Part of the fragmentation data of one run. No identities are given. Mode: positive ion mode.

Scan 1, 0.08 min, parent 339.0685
84.9603 69
102.9706 11
218.2472 23
218.2608 30
233.8810 5
288.0580 23
298.0415 18
306.0683 12
316.0528 100
334.0634 27

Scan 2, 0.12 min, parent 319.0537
113.0567 5
213.9854 13
219.2266 24
219.2401 35
231.9952 100
250.0056 94
255.0116 38
273.0219 18

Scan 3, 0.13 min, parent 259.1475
72.8747 10
124.0326 11
150.1911 12
180.0546 10
207.8759 73
223.1331 10
225.8862 88
230.8926 13
235.8707 100
245.1747 11

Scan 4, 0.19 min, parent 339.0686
84.9603 64
102.9708 14
220.1283 31
288.0571 22
298.0425 10
306.0684 11
315.8850 5
316.0526 100
334.0633 20
339.0684 5

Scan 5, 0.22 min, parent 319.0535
63.0628 5
119.1393 5
213.9853 5
218.8652 19
218.8785 34
231.9951 100
250.0058 62
255.0112 33
273.0224 15
301.6846 6

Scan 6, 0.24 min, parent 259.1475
57.9890 7
125.0963 10
156.9621 7
207.8751 36
217.1676 100
220.2436 6
225.8864 56
230.8913 7
235.8705 53
245.1746 8

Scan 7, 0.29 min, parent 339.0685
84.9603 61
102.9707 13
120.9811 7
219.8412 5
219.8540 20
288.0574 21
298.0421 18
306.0685 11
316.0527 100
334.0634 21

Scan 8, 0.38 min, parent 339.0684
84.9603 63
102.9708 12
288.0579 24
298.0424 16
306.0688 9
316.0526 100
334.0633 20
339.0684 6

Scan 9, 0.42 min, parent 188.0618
55.9352 8
57.0707 100
123.9456 12
137.0145 22
146.0197 19
163.9403 13
165.0459 56
174.0511 44
181.9505 9
182.9532 9

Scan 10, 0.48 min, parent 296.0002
167.9953 16
194.0112 31
215.8650 42
231.9952 60
249.9677 18
250.0057 53
254.9731 27
255.0114 22
272.9838 100
273.0205 13

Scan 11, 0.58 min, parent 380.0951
84.9602 35
220.8793 9
220.8946 32
220.9087 10
220.9194 12
220.9290 10
288.0581 15
298.0423 11
316.0526 100
334.0636 19

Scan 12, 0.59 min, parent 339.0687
84.9603 66
102.9707 12
120.9810 6
218.0359 11
288.0577 21
298.0420 21
306.0682 10
316.0527 100
334.0633 24
339.0691 6

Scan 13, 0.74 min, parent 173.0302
99.0037 5
122.0195 34
132.0037 16
148.9771 9
149.9404 15
149.9802 6
150.0142 100

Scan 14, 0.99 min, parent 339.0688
84.9603 66
102.9706 15
120.9810 7
218.2514 14
288.0575 23
298.0418 18
306.0688 10
316.0526 100
334.0630 23
339.0692 10

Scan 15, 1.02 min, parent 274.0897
57.0707 30
61.0405 11
223.0420 25
231.9957 23
232.9286 22
242.0683 26
250.0059 14
250.9390 12
251.0737 100
260.0784 9

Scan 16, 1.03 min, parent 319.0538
213.9850 9
231.9953 100
250.0058 85
255.0114 40
273.0218 18

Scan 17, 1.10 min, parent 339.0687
84.9603 61
102.9708 14
218.1618 14
218.1753 4
288.0574 23
298.0421 21
306.0684 10
315.8851 8
316.0528 100
334.0635 22

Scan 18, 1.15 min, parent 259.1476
162.9508 20
207.8757 78
225.8866 100
227.7575 22
235.8705 73
235.8955 20
235.9122 32
245.1746 30
253.9975 23
259.1457 20

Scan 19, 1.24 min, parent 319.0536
220.8933 30
220.9097 11
220.9215 15
220.9312 12
220.9416 9
231.9950 100
250.0057 72
255.0106 34
273.0221 12
296.0706 8

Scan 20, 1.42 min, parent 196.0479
57.0706 49
72.9378 15
90.9482 15
113.9640 100
119.9514 8
131.9744 65
149.9616 14
154.9669 8
167.9722 8
172.9775 24

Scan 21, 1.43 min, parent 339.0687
84.9603 59
102.9707 13
120.9811 7
221.0959 25
288.0580 23
298.0416 19
306.0687 10
315.8866 5
316.0527 100
334.0632 18

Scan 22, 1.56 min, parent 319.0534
213.9850 9
220.8811 15
220.8970 34
220.9128 11
220.9230 19
220.9332 16
231.9951 100
250.0055 70
255.0107 51
273.0221 15

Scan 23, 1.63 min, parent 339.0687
84.9603 81
102.9707 16
221.1530 25
221.1661 9
288.0574 25
298.0426 18
306.0686 13
315.8857 7
316.0528 100
334.0637 19

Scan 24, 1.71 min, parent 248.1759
59.0362 2
88.0470 2
88.0761 3
93.0023 2
100.0760 4
141.0005 2
149.1073 5
153.9041 2
203.8887 2
248.1760 100

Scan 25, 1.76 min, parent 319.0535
66.0183 4
114.8597 4
210.1711 5
213.9846 6
218.9824 50
231.9950 100
250.0055 86
255.0108 48
273.0216 19
277.7892 6

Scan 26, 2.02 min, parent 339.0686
84.9603 62
84.9629 8
102.9707 17
221.1414 6
288.0578 21
298.0425 24
306.0680 13
316.0527 100
334.0640 23
339.0688 7

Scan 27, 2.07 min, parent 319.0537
213.9845 6
219.9848 19
219.9980 9
231.9952 100
250.0058 91
255.0114 46
273.0215 22

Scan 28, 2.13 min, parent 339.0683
84.9604 68
102.9708 14
220.8858 12
220.9033 22
220.9169 12
220.9275 14
288.0582 22
298.0420 25
316.0528 100
334.0636 21

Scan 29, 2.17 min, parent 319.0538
213.9847 8
219.9796 8
219.9931 15
231.9953 100
237.0010 4
250.0058 79
255.0111 44
273.0210 18
278.0270 4

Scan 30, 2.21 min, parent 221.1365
161.0961 5
175.1120 3
179.1071 3
193.0973 27
198.0006 3
203.0454 3
203.0811 4
203.1063 5
203.1174 3
221.1377 100

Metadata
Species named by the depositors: Synechococcus and Environmental
MS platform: Q-Exactive HF
Study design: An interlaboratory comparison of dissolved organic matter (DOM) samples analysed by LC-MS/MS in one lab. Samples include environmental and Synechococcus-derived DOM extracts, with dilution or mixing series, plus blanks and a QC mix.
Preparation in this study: DOM extracted on PPL solid phase; LC-MS/MS on Q-Exactive HF in positive mode, data-dependent MS2.
Method: Q-Exactive HF, positive mode, MS2
Data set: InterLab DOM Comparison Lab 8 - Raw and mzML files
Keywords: InterLab DOM Samples
